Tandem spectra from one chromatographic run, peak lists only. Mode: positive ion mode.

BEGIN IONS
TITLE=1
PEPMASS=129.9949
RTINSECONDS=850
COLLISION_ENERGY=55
86.0968 3
88.1125 100
END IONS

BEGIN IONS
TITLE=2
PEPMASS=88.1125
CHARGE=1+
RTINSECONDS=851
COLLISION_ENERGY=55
61.0292 22
72.0449 3
88.1124 100
END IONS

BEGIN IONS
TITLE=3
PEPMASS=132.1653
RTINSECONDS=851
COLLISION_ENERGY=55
86.0968 2
87.1001 3
88.1125 59
89.1157 100
90.1190 5
132.1659 10
END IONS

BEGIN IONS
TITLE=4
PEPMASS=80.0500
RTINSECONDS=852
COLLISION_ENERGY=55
53.0394 3
63.9984 1
80.0500 100
END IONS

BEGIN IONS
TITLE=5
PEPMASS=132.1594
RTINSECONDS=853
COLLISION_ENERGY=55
64.8947 3
88.1125 55
89.1158 100
END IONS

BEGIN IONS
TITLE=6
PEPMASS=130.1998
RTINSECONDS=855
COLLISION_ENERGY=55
86.0970 4
88.1125 100
89.1157 6
END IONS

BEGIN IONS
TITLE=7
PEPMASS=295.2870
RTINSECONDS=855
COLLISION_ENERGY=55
88.1125 38
130.1589 100
131.1624 6
END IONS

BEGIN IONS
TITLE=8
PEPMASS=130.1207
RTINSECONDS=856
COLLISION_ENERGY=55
86.0970 3
88.1125 100
89.1159 4
END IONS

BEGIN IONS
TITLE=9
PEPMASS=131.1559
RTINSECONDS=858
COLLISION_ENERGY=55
86.0967 3
88.1125 100
89.1158 8
END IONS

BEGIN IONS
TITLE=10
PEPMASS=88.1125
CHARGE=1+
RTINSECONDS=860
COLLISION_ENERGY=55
53.0030 3
61.0292 17
72.0234 1
72.0451 7
88.1125 100
END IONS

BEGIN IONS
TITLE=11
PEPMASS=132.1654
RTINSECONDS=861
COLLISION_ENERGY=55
86.0968 2
87.1001 3
88.1125 59
89.1158 100
90.1190 6
132.1658 12
END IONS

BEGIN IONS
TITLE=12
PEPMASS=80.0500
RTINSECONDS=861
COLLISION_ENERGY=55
53.0394 3
63.9985 1
80.0500 100
END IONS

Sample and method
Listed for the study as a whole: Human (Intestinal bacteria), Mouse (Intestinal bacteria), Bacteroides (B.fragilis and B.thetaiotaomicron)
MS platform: Thermo Q-Exactive HF
Study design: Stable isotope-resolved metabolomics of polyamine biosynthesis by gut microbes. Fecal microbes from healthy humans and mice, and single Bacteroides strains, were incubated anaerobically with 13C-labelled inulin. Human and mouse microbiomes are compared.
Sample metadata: method: Fmoc-derivatization-LC-HRMS; time: 24 h; treatment: 13C-labelled inulin tracer; material: microbial cells
Dataset: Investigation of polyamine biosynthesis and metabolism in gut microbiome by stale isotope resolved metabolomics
